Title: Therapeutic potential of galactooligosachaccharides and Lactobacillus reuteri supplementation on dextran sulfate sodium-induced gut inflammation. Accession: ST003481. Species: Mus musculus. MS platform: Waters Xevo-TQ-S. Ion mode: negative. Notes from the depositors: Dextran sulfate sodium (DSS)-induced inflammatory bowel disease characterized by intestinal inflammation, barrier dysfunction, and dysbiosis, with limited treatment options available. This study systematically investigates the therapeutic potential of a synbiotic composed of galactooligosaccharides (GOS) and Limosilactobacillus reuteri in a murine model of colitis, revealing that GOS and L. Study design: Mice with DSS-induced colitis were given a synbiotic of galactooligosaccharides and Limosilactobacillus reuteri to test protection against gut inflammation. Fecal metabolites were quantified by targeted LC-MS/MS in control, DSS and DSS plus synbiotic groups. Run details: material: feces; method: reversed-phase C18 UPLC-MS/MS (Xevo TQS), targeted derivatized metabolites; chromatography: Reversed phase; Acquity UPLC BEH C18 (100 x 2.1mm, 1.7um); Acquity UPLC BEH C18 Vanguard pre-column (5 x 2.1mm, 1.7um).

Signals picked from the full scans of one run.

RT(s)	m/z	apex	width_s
208	242.000	3.5e5	4
209	238.000	2.6e5	5
215	328.000	2.3e4	3
220	244.000	1.2e3	2
224	238.000	7.4e3	2
228	328.000	4.4e3	3
229	193.700	2.0e5	4
